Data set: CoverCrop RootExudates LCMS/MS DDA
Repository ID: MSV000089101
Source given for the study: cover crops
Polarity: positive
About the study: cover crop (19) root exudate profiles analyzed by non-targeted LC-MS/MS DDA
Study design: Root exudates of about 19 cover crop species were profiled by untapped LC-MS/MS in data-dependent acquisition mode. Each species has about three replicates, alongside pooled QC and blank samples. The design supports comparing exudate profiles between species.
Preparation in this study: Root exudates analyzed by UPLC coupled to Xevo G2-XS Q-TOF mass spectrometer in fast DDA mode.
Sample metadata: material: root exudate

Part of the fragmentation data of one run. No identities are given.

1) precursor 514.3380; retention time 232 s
- 89.059 : 11
- 100.113 : 100
- 101.114 : 26
- 114.088 : 11
- 120.092 : 23
- 131.071 : 16
- 157.062 : 13
- 163.114 : 10
- 177.063 : 13
- 207.144 : 11
- 213.090 : 11
- 216.055 : 11
- 216.064 : 12
- 217.108 : 11
- 218.157 : 14
- 248.117 : 12
- 251.107 : 12
- 290.720 : 10
- 312.100 : 18
- 351.122 : 12
- 398.124 : 11
- 406.191 : 10
- 429.004 : 12
- 453.206 : 14
- 454.279 : 25
- 455.232 : 18
- 490.157 : 12
- 498.762 : 12

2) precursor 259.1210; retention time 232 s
- 106.061 : 26
- 118.074 : 33
- 125.096 : 39
- 134.062 : 26
- 134.923 : 44
- 136.945 : 47
- 137.971 : 27
- 143.033 : 38
- 147.018 : 42
- 150.052 : 49
- 159.057 : 46
- 160.992 : 49
- 163.003 : 72
- 173.124 : 57
- 177.068 : 100
- 186.051 : 59
- 189.053 : 30
- 189.068 : 26
- 214.048 : 41
- 215.167 : 29
- 215.178 : 43
- 217.090 : 28
- 223.124 : 50
- 229.053 : 32
- 232.093 : 27
- 244.177 : 28
- 252.065 : 35
- 259.124 : 27

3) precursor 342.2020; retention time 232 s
- 83.085 : 2
- 86.096 : 3
- 100.116 : 2
- 109.030 : 2
- 144.085 : 3
- 145.058 : 10
- 163.012 : 3
- 172.084 : 2
- 221.019 : 4
- 226.102 : 3
- 242.044 : 5
- 243.074 : 3
- 252.028 : 4
- 261.064 : 2
- 264.068 : 2
- 265.056 : 4
- 279.082 : 12
- 280.135 : 3
- 281.090 : 4
- 283.030 : 2
- 301.092 : 2
- 302.016 : 3
- 306.037 : 2
- 307.072 : 30
- 324.076 : 3
- 324.088 : 4
- 325.083 : 100
- 326.082 : 3

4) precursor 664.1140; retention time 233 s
- 90.057 : 2
- 133.028 : 2
- 149.023 : 2
- 162.036 : 23
- 162.046 : 6
- 163.047 : 3
- 177.019 : 2
- 195.031 : 100
- 196.044 : 3
- 292.157 : 2
- 303.052 : 4
- 321.063 : 22
- 322.068 : 3
- 336.066 : 2
- 339.069 : 13
- 339.080 : 7
- 340.069 : 3
- 341.089 : 3
- 357.087 : 2
- 466.161 : 2
- 484.237 : 2
- 518.099 : 3
- 518.122 : 12
- 546.303 : 2
- 652.929 : 3
- 656.708 : 2

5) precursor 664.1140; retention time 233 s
- 133.025 : 3
- 162.039 : 47
- 163.035 : 4
- 178.033 : 2
- 179.033 : 6
- 179.045 : 2
- 195.030 : 100
- 196.024 : 4
- 196.034 : 8
- 303.052 : 3
- 321.063 : 27
- 322.061 : 3
- 339.071 : 12
- 339.089 : 4
- 357.091 : 3
- 379.175 : 3
- 394.264 : 2
- 440.925 : 3
- 518.117 : 11
- 519.119 : 3
- 555.323 : 2
- 563.282 : 3
- 619.173 : 2

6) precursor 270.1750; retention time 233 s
- 67.053 : 7
- 67.059 : 8
- 79.051 : 5
- 79.055 : 7
- 81.072 : 9
- 83.089 : 7
- 95.087 : 6
- 107.086 : 12
- 109.102 : 100
- 117.077 : 12
- 124.111 : 11
- 125.093 : 13
- 125.104 : 7
- 126.126 : 3
- 135.079 : 5
- 145.081 : 5
- 152.108 : 31
- 153.083 : 6
- 153.095 : 21
- 153.103 : 6
- 170.120 : 40
- 170.129 : 14
- 171.122 : 4
- 188.066 : 7
- 189.067 : 4
- 235.203 : 4
- 250.222 : 4
- 252.201 : 6

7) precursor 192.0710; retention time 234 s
- 93.045 : 3
- 106.068 : 12
- 107.073 : 26
- 107.081 : 4
- 108.082 : 38
- 109.087 : 4
- 117.058 : 4
- 131.075 : 2
- 132.080 : 4
- 134.062 : 43
- 135.066 : 3
- 148.076 : 3
- 149.085 : 54
- 150.091 : 100
- 151.096 : 8
- 174.095 : 9

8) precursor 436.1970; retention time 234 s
- 155.119 : 19
- 155.127 : 4
- 171.044 : 4
- 172.146 : 40
- 198.124 : 2
- 219.081 : 5
- 226.088 : 19
- 237.093 : 7
- 247.075 : 6
- 265.088 : 100
- 266.085 : 5
- 266.097 : 10
- 291.070 : 4
- 348.126 : 63
- 349.128 : 9
- 418.225 : 4
- 419.190 : 2
- 419.207 : 8

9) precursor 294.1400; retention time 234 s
- 81.075 : 10
- 101.016 : 10
- 101.123 : 11
- 106.062 : 23
- 107.049 : 16
- 116.049 : 13
- 116.058 : 17
- 117.057 : 22
- 121.079 : 11
- 122.070 : 18
- 133.051 : 15
- 134.060 : 100
- 135.050 : 10
- 156.078 : 9
- 162.054 : 77
- 162.063 : 20
- 163.037 : 27
- 166.992 : 13
- 167.068 : 27
- 167.083 : 9
- 169.098 : 11
- 170.122 : 9
- 207.112 : 14
- 213.113 : 10
- 230.131 : 18
- 245.136 : 10
- 249.115 : 11
- 277.086 : 14

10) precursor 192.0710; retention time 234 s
- 106.066 : 7
- 106.073 : 2
- 107.074 : 34
- 108.081 : 42
- 108.088 : 8
- 131.072 : 3
- 132.083 : 2
- 134.062 : 46
- 148.077 : 4
- 149.085 : 64
- 150.091 : 100
- 151.095 : 6
- 174.087 : 5
- 174.097 : 3

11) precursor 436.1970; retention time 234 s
- 155.120 : 21
- 172.147 : 36
- 173.146 : 3
- 198.126 : 4
- 207.962 : 3
- 219.075 : 3
- 226.085 : 11
- 237.092 : 10
- 244.102 : 3
- 247.075 : 4
- 265.088 : 100
- 266.087 : 5
- 266.097 : 6
- 274.056 : 3
- 274.164 : 4
- 291.067 : 10
- 336.152 : 3
- 336.172 : 3
- 337.163 : 2
- 348.124 : 52
- 349.123 : 10
- 349.138 : 3
- 365.164 : 4
- 418.201 : 3
- 418.214 : 3
- 419.195 : 11
- 419.222 : 5
- 420.197 : 3

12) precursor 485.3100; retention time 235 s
- 114.093 : 100
- 125.112 : 8
- 136.079 : 12
- 208.101 : 8
- 210.157 : 7
- 224.128 : 8
- 227.173 : 17
- 227.182 : 12
- 228.159 : 25
- 228.172 : 11
- 228.187 : 7
- 229.166 : 8
- 244.201 : 13
- 244.211 : 15
- 263.152 : 10
- 305.090 : 12
- 306.088 : 9
- 323.242 : 9
- 340.262 : 65
- 341.248 : 39
- 354.237 : 7
- 355.234 : 14
- 358.073 : 69
- 359.080 : 13
- 395.064 : 7
- 467.323 : 24
- 468.303 : 15
- 468.326 : 8

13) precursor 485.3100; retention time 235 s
- 114.094 : 76
- 161.025 : 7
- 178.035 : 7
- 209.162 : 7
- 210.147 : 7
- 211.153 : 7
- 224.128 : 22
- 226.189 : 8
- 227.174 : 57
- 228.155 : 36
- 228.168 : 23
- 241.162 : 8
- 244.208 : 25
- 339.275 : 9
- 340.259 : 100
- 340.273 : 34
- 341.240 : 16
- 341.257 : 29
- 341.272 : 11
- 354.244 : 8
- 356.079 : 7
- 357.286 : 17
- 358.079 : 51
- 364.080 : 10
- 467.311 : 7
- 467.339 : 15
- 468.309 : 25
- 469.307 : 10

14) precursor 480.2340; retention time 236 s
- 127.045 : 5
- 127.072 : 4
- 137.071 : 7
- 170.084 : 8
- 181.099 : 5
- 211.154 : 9
- 212.062 : 5
- 243.111 : 4
- 246.151 : 5
- 259.145 : 40
- 276.120 : 4
- 291.092 : 6
- 301.150 : 6
- 319.167 : 100
- 322.173 : 6
- 322.218 : 6
- 335.216 : 6
- 339.115 : 7
- 343.104 : 5
- 350.080 : 14
- 352.228 : 21
- 352.241 : 17
- 355.065 : 5
- 366.241 : 12
- 382.104 : 5
- 421.196 : 8
- 444.078 : 6
- 463.181 : 6

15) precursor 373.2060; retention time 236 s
- 65.040 : 4
- 96.081 : 5
- 98.030 : 6
- 111.044 : 6
- 114.090 : 100
- 114.096 : 40
- 115.070 : 6
- 115.091 : 5
- 115.098 : 6
- 149.101 : 5
- 178.139 : 5
- 206.119 : 7
- 210.153 : 5
- 211.097 : 7
- 227.178 : 7
- 228.163 : 89
- 245.087 : 7
- 245.102 : 12
- 245.183 : 6
- 255.077 : 6
- 273.081 : 16
- 273.092 : 22
- 291.091 : 4
- 330.092 : 5
- 330.134 : 6
- 330.230 : 5
- 345.228 : 5
- 355.165 : 18

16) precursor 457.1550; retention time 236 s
- 114.094 : 7
- 162.060 : 8
- 164.131 : 9
- 188.070 : 7
- 189.094 : 7
- 202.108 : 7
- 226.160 : 7
- 227.047 : 7
- 245.160 : 9
- 271.077 : 9
- 295.123 : 7
- 296.104 : 7
- 300.150 : 7
- 312.172 : 8
- 332.063 : 8
- 332.095 : 93
- 337.215 : 10
- 349.134 : 11
- 357.088 : 7
- 358.077 : 100
- 359.078 : 18
- 359.095 : 11
- 365.119 : 7
- 373.182 : 8
- 397.108 : 8
- 398.218 : 8
- 431.766 : 9
- 439.294 : 8

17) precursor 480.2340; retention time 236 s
- 176.069 : 6
- 177.061 : 7
- 177.076 : 9
- 185.092 : 8
- 243.174 : 6
- 259.144 : 57
- 263.096 : 7
- 301.158 : 22
- 301.171 : 12
- 319.160 : 70
- 319.175 : 100
- 321.163 : 6
- 359.168 : 6
- 380.047 : 7
- 391.127 : 6
- 399.119 : 10
- 403.966 : 6
- 405.029 : 7
- 411.229 : 6
- 418.125 : 7
- 419.341 : 8
- 421.199 : 20
- 421.219 : 7
- 438.253 : 7
- 440.945 : 10
- 462.174 : 7
- 462.285 : 8
- 463.147 : 11

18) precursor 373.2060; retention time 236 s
- 96.081 : 3
- 114.092 : 100
- 122.035 : 3
- 132.104 : 3
- 157.105 : 3
- 182.157 : 3
- 210.151 : 14
- 211.151 : 4
- 223.152 : 3
- 224.153 : 2
- 228.161 : 71
- 229.158 : 3
- 229.170 : 4
- 237.073 : 3
- 245.084 : 4
- 245.098 : 8
- 273.082 : 9
- 273.094 : 10
- 274.093 : 3
- 279.104 : 4
- 292.137 : 2
- 311.120 : 2
- 338.113 : 2
- 373.211 : 2

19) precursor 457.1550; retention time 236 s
- 126.132 : 5
- 158.055 : 4
- 170.052 : 7
- 192.031 : 4
- 200.079 : 5
- 210.147 : 4
- 229.169 : 4
- 232.134 : 4
- 234.079 : 3
- 234.149 : 3
- 254.095 : 4
- 264.138 : 4
- 268.081 : 5
- 285.140 : 10
- 314.163 : 4
- 332.099 : 100
- 333.087 : 9
- 333.103 : 9
- 358.064 : 23
- 358.078 : 69
- 359.079 : 6
- 364.652 : 5
- 376.093 : 4
- 414.169 : 4
- 439.206 : 4
- 440.134 : 14
- 440.173 : 6
- 440.271 : 6

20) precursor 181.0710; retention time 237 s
- 70.986 : 4
- 78.029 : 11
- 89.039 : 5
- 91.052 : 6
- 98.964 : 6
- 98.972 : 7
- 115.046 : 4
- 115.053 : 19
- 117.033 : 13
- 121.019 : 5
- 127.042 : 3
- 128.058 : 4
- 136.044 : 6
- 139.060 : 4
- 141.068 : 7
- 142.074 : 9
- 145.030 : 21
- 152.067 : 6
- 153.084 : 6
- 163.040 : 4
- 165.065 : 46
- 165.073 : 100
- 166.077 : 19
- 166.088 : 8
- 167.080 : 10
- 167.089 : 5
- 178.075 : 6
- 179.084 : 5

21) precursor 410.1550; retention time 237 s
- 108.047 : 66
- 108.079 : 32
- 108.087 : 27
- 126.058 : 35
- 127.043 : 27
- 142.125 : 15
- 144.070 : 22
- 149.024 : 46
- 154.133 : 22
- 190.116 : 18
- 190.125 : 26
- 199.922 : 15
- 208.135 : 34
- 223.102 : 17
- 226.136 : 24
- 226.148 : 21
- 226.162 : 19
- 240.045 : 17
- 243.074 : 14
- 244.155 : 24
- 279.109 : 15
- 374.162 : 48
- 374.177 : 15
- 375.168 : 19
- 392.154 : 18
- 392.173 : 100
- 392.191 : 20
- 393.174 : 32

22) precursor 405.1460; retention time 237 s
- 112.112 : 23
- 115.091 : 20
- 162.011 : 30
- 181.101 : 25
- 187.073 : 20
- 211.064 : 20
- 217.100 : 22
- 226.146 : 22
- 229.052 : 25
- 244.160 : 42
- 259.072 : 22
- 260.011 : 23
- 260.084 : 21
- 260.161 : 25
- 261.127 : 33
- 262.047 : 27
- 303.144 : 39
- 319.133 : 32
- 319.153 : 26
- 324.138 : 22
- 343.177 : 24
- 347.168 : 100
- 348.159 : 23
- 361.193 : 25
- 387.139 : 21
- 387.161 : 24
- 388.195 : 22
- 388.236 : 35

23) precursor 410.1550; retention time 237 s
- 103.044 : 14
- 108.046 : 34
- 108.081 : 15
- 126.057 : 17
- 127.041 : 12
- 142.125 : 19
- 144.070 : 42
- 149.021 : 22
- 149.027 : 54
- 150.026 : 17
- 187.060 : 26
- 190.130 : 26
- 208.134 : 18
- 226.145 : 19
- 244.155 : 53
- 244.166 : 20
- 291.914 : 18
- 321.155 : 12
- 351.191 : 13
- 352.063 : 13
- 356.166 : 18
- 365.047 : 14
- 369.034 : 12
- 374.166 : 74
- 392.171 : 100
- 392.186 : 23
- 393.163 : 22
- 410.154 : 11

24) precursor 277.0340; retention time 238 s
- 183.053 : 3
- 185.071 : 12
- 186.077 : 4
- 187.088 : 3
- 198.079 : 15
- 199.083 : 4
- 199.092 : 3
- 204.048 : 2
- 216.036 : 24
- 217.041 : 4
- 231.058 : 100
- 232.055 : 2
- 232.064 : 8

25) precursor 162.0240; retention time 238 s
- 65.043 : 2
- 75.073 : 3
- 77.041 : 4
- 89.038 : 39
- 89.044 : 12
- 90.046 : 5
- 91.055 : 95
- 92.060 : 3
- 101.039 : 3
- 115.045 : 3
- 116.049 : 100
- 116.056 : 36
- 117.058 : 51
- 118.061 : 32
- 118.069 : 27
- 119.072 : 5
- 128.049 : 4
- 130.064 : 2
- 144.043 : 13
- 145.056 : 2

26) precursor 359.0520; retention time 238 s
- 232.051 : 3
- 241.035 : 3
- 256.055 : 47
- 257.056 : 6
- 284.048 : 4
- 313.076 : 100
- 314.077 : 13
- 344.058 : 3

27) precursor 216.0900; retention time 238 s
- 70.031 : 12
- 98.024 : 100
- 98.030 : 17
- 98.103 : 11
- 100.039 : 14
- 115.053 : 11
- 115.063 : 9
- 125.909 : 8
- 128.049 : 15
- 133.070 : 10
- 135.052 : 8
- 135.058 : 17
- 135.097 : 9
- 138.915 : 9
- 141.070 : 11
- 143.064 : 8
- 144.078 : 8
- 146.023 : 8
- 158.051 : 8
- 161.062 : 11
- 165.068 : 10
- 171.057 : 21
- 174.020 : 9
- 175.006 : 11
- 182.107 : 12
- 183.104 : 13
- 201.108 : 10
- 202.046 : 11

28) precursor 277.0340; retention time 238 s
- 160.080 : 4
- 183.057 : 3
- 185.069 : 5
- 185.081 : 3
- 186.078 : 3
- 187.089 : 2
- 198.079 : 12
- 199.085 : 5
- 216.034 : 21
- 231.059 : 100
- 232.063 : 9

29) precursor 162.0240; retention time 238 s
- 65.037 : 3
- 89.040 : 43
- 90.038 : 5
- 90.045 : 5
- 91.055 : 57
- 92.057 : 5
- 104.054 : 6
- 116.049 : 100
- 116.056 : 31
- 117.051 : 20
- 117.059 : 26
- 117.068 : 3
- 118.066 : 36
- 119.071 : 2
- 128.047 : 6
- 129.076 : 2
- 144.045 : 13
- 144.053 : 7

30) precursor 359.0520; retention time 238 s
- 232.049 : 3
- 232.060 : 3
- 241.026 : 2
- 241.036 : 2
- 256.054 : 43
- 257.057 : 9
- 284.049 : 5
- 285.053 : 2
- 302.054 : 2
- 313.076 : 100
- 314.079 : 14

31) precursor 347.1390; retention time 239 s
- 289.164 : 100
- 290.169 : 9

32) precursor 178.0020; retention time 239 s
- 89.042 : 2
- 90.048 : 5
- 96.964 : 4
- 105.073 : 2
- 117.057 : 100
- 117.063 : 22
- 118.063 : 12
- 120.057 : 3
- 135.052 : 3
- 149.031 : 3
- 163.046 : 4

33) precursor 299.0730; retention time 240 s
- 114.090 : 2
- 237.062 : 4
- 237.073 : 6
- 237.083 : 2
- 238.066 : 4
- 238.079 : 8
- 253.097 : 13
- 266.066 : 7
- 281.093 : 100
- 282.096 : 18

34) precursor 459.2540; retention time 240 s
- 89.061 : 100
- 90.062 : 5
- 109.025 : 5
- 114.095 : 5
- 131.070 : 5
- 133.087 : 70
- 141.129 : 4
- 144.058 : 8
- 177.111 : 4
- 249.105 : 4
- 260.131 : 7
- 270.989 : 5
- 280.043 : 5
- 295.162 : 4
- 297.160 : 5
- 298.103 : 5
- 334.079 : 6
- 360.128 : 4
- 363.075 : 4
- 367.259 : 6
- 401.098 : 8
- 406.172 : 5
- 415.171 : 8
- 423.038 : 5
- 423.089 : 19
- 441.146 : 4
- 441.181 : 6
- 442.243 : 5

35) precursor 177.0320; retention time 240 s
- 77.039 : 3
- 89.042 : 7
- 91.054 : 3
- 105.047 : 6
- 106.052 : 9
- 106.059 : 3
- 107.062 : 2
- 117.057 : 22
- 130.065 : 3
- 134.048 : 100
- 135.050 : 8
- 135.057 : 3
- 162.041 : 31
- 163.046 : 4

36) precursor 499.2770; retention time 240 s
- 102.053 : 58
- 132.106 : 49
- 162.039 : 41
- 176.035 : 41
- 177.062 : 38
- 178.065 : 65
- 192.039 : 51
- 198.995 : 66
- 209.097 : 61
- 214.034 : 55
- 233.118 : 42
- 254.117 : 49
- 255.182 : 66
- 292.211 : 46
- 294.123 : 46
- 318.076 : 64
- 337.113 : 39
- 351.067 : 41
- 365.016 : 47
- 402.239 : 38
- 406.154 : 51
- 435.162 : 59
- 456.177 : 53
- 459.031 : 46
- 463.113 : 70
- 481.162 : 53
- 481.264 : 100
- 482.157 : 38

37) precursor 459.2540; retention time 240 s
- 87.040 : 14
- 87.046 : 8
- 87.054 : 11
- 89.058 : 100
- 89.064 : 99
- 90.073 : 10
- 100.115 : 5
- 133.083 : 64
- 133.090 : 49
- 133.098 : 13
- 156.079 : 6
- 157.069 : 7
- 177.107 : 15
- 185.037 : 8
- 207.142 : 7
- 216.981 : 5
- 228.119 : 7
- 236.073 : 5
- 249.072 : 6
- 250.133 : 5
- 263.060 : 5
- 355.952 : 6
- 360.165 : 9
- 396.182 : 6
- 406.101 : 7
- 416.202 : 7
- 423.089 : 5
- 450.669 : 6

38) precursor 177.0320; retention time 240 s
- 79.047 : 4
- 82.068 : 2
- 89.038 : 3
- 90.053 : 3
- 91.058 : 5
- 104.052 : 4
- 105.047 : 6
- 106.051 : 22
- 106.064 : 6
- 107.053 : 5
- 116.065 : 2
- 117.059 : 20
- 134.047 : 100
- 135.032 : 6
- 135.040 : 2
- 135.052 : 6
- 135.099 : 3
- 148.029 : 2
- 149.046 : 3
- 150.056 : 5
- 151.047 : 4
- 162.042 : 33

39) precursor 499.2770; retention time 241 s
- 84.095 : 54
- 102.053 : 71
- 114.091 : 38
- 123.055 : 43
- 131.081 : 62
- 133.055 : 44
- 155.083 : 46
- 166.074 : 40
- 173.098 : 49
- 208.145 : 40
- 237.136 : 38
- 239.109 : 65
- 244.126 : 41
- 291.082 : 49
- 305.148 : 40
- 320.058 : 44
- 324.039 : 43
- 340.152 : 44
- 341.167 : 47
- 345.018 : 100
- 349.207 : 50
- 392.220 : 50
- 398.192 : 41
- 401.110 : 46
- 407.266 : 41
- 427.805 : 43
- 445.237 : 40
- 482.270 : 41

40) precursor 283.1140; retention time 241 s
- 91.053 : 23
- 106.076 : 47
- 120.081 : 36
- 128.032 : 25
- 130.078 : 25
- 134.099 : 28
- 159.064 : 23
- 162.059 : 22
- 172.869 : 28
- 184.150 : 47
- 188.068 : 24
- 201.082 : 24
- 202.074 : 36
- 202.091 : 46
- 209.081 : 29
- 211.096 : 32
- 217.092 : 24
- 226.088 : 26
- 236.071 : 28
- 239.075 : 48
- 239.122 : 31
- 240.127 : 24
- 241.031 : 57
- 247.181 : 40
- 251.079 : 28
- 251.097 : 37
- 265.086 : 26
- 268.128 : 100

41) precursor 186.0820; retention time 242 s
- 55.055 : 13
- 55.060 : 8
- 72.998 : 4
- 83.088 : 100
- 84.089 : 13
- 86.021 : 22
- 86.027 : 22
- 104.036 : 12
- 104.042 : 13
- 105.074 : 5
- 115.056 : 4
- 116.071 : 4
- 117.070 : 5
- 120.049 : 17
- 122.099 : 4
- 129.063 : 4
- 130.079 : 12
- 133.012 : 8
- 141.048 : 9
- 144.052 : 5
- 144.060 : 5
- 145.086 : 6
- 153.061 : 4
- 157.074 : 4
- 158.088 : 4
- 171.101 : 19
- 171.115 : 9
- 172.106 : 6

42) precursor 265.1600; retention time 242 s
- 93.077 : 8
- 94.028 : 6
- 95.074 : 11
- 96.081 : 25
- 108.085 : 10
- 110.096 : 33
- 120.080 : 9
- 122.101 : 15
- 135.100 : 8
- 136.045 : 7
- 138.092 : 100
- 139.069 : 6
- 139.076 : 19
- 139.082 : 17
- 140.105 : 6
- 140.112 : 18
- 149.016 : 7
- 149.029 : 8
- 165.101 : 27
- 165.112 : 25
- 166.119 : 6
- 215.048 : 9
- 220.167 : 16
- 230.148 : 8
- 247.181 : 81
- 248.081 : 14
- 248.100 : 9
- 248.186 : 18

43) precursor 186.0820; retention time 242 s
- 53.031 : 4
- 55.054 : 11
- 55.059 : 11
- 77.036 : 3
- 81.068 : 3
- 83.086 : 100
- 86.016 : 4
- 86.020 : 8
- 86.025 : 11
- 87.009 : 6
- 87.033 : 3
- 89.039 : 3
- 103.040 : 3
- 108.090 : 3
- 115.058 : 3
- 116.056 : 7
- 117.058 : 3
- 128.062 : 6
- 131.067 : 6
- 141.046 : 4
- 142.046 : 3
- 142.063 : 7
- 144.047 : 3
- 144.064 : 7
- 154.080 : 3
- 159.062 : 4
- 166.058 : 4
- 169.047 : 3

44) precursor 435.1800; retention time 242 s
- 85.034 : 8
- 103.042 : 22
- 108.041 : 13
- 108.049 : 10
- 108.055 : 7
- 108.082 : 70
- 110.100 : 13
- 120.089 : 8
- 148.060 : 100
- 148.069 : 36
- 190.125 : 42
- 191.126 : 14
- 192.065 : 12
- 227.161 : 9
- 265.084 : 11
- 273.144 : 15
- 274.115 : 7
- 280.085 : 10
- 291.005 : 14
- 291.065 : 7
- 319.135 : 9
- 319.175 : 10
- 328.174 : 7
- 377.189 : 28
- 399.189 : 9
- 417.193 : 11
- 417.206 : 11
- 419.047 : 8

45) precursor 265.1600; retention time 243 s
- 82.069 : 11
- 95.081 : 10
- 108.081 : 12
- 110.096 : 54
- 110.102 : 10
- 120.079 : 20
- 120.085 : 10
- 121.084 : 13
- 122.099 : 25
- 123.098 : 10
- 135.089 : 14
- 137.115 : 10
- 138.090 : 100
- 138.104 : 16
- 139.082 : 51
- 140.106 : 38
- 143.086 : 12
- 161.030 : 10
- 165.012 : 9
- 165.107 : 30
- 166.087 : 21
- 171.111 : 9
- 183.112 : 11
- 184.122 : 13
- 188.140 : 10
- 209.041 : 10
- 247.183 : 97
- 248.192 : 13

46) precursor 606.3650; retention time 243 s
- 187.105 : 50
- 191.087 : 81
- 263.130 : 50
- 268.249 : 39
- 283.092 : 39
- 286.157 : 43
- 316.120 : 100
- 327.174 : 53
- 388.166 : 56
- 390.072 : 42
- 395.142 : 39
- 408.079 : 49
- 414.123 : 46
- 416.153 : 60
- 419.200 : 38
- 426.122 : 40
- 431.844 : 40
- 440.138 : 43
- 469.913 : 47
- 505.687 : 64
- 508.021 : 40
- 516.092 : 53
- 526.010 : 46
- 543.156 : 42
- 566.220 : 42
- 570.992 : 42
- 575.276 : 56
- 590.199 : 43

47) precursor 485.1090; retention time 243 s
- 100.113 : 2
- 114.093 : 8
- 128.070 : 3
- 196.169 : 6
- 196.181 : 7
- 210.145 : 4
- 210.154 : 7
- 223.136 : 2
- 223.147 : 3
- 227.176 : 4
- 228.153 : 3
- 323.227 : 9
- 323.238 : 4
- 337.214 : 11
- 340.252 : 3
- 340.266 : 5
- 341.246 : 50
- 342.240 : 6
- 342.256 : 5
- 357.282 : 2
- 358.075 : 100
- 358.272 : 8
- 359.069 : 4
- 359.090 : 2
- 450.303 : 7
- 467.204 : 3
- 467.322 : 6
- 468.334 : 4

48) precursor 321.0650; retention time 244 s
- 91.053 : 46
- 97.996 : 48
- 113.019 : 45
- 114.092 : 51
- 141.066 : 43
- 144.043 : 69
- 147.112 : 80
- 154.033 : 100
- 156.074 : 48
- 167.086 : 61
- 172.032 : 49
- 174.052 : 55
- 177.070 : 54
- 178.039 : 50
- 196.048 : 38
- 202.056 : 83
- 221.050 : 60
- 221.123 : 39
- 222.100 : 52
- 225.061 : 67
- 232.040 : 52
- 247.076 : 40
- 275.063 : 57
- 275.090 : 44
- 303.121 : 64
- 303.162 : 77
- 303.214 : 50
- 304.192 : 90

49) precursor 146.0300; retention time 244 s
- 65.042 : 3
- 77.036 : 6
- 89.038 : 6
- 90.048 : 7
- 91.054 : 100
- 92.055 : 6
- 101.045 : 6
- 116.053 : 4
- 117.054 : 31
- 117.060 : 22
- 117.075 : 3
- 118.068 : 49
- 119.072 : 6
- 128.046 : 6
- 128.054 : 3
- 129.058 : 3

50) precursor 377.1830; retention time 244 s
- 99.052 : 46
- 106.122 : 51
- 123.085 : 100
- 124.112 : 36
- 174.057 : 36
- 185.068 : 42
- 188.139 : 47
- 190.830 : 48
- 192.118 : 60
- 192.125 : 55
- 192.133 : 36
- 203.018 : 43
- 203.098 : 42
- 218.047 : 62
- 229.125 : 41
- 249.110 : 34
- 250.002 : 42
- 251.099 : 34
- 255.069 : 58
- 280.118 : 46
- 291.092 : 42
- 303.158 : 35
- 307.220 : 36
- 309.122 : 41
- 325.151 : 44
- 336.201 : 42
- 359.100 : 42
- 359.202 : 68

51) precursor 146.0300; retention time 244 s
- 89.037 : 3
- 90.048 : 5
- 91.056 : 100
- 92.057 : 4
- 101.017 : 4
- 104.048 : 3
- 116.051 : 4
- 117.058 : 45
- 118.062 : 20
- 118.069 : 25
- 128.047 : 4
- 128.053 : 6
- 131.071 : 4
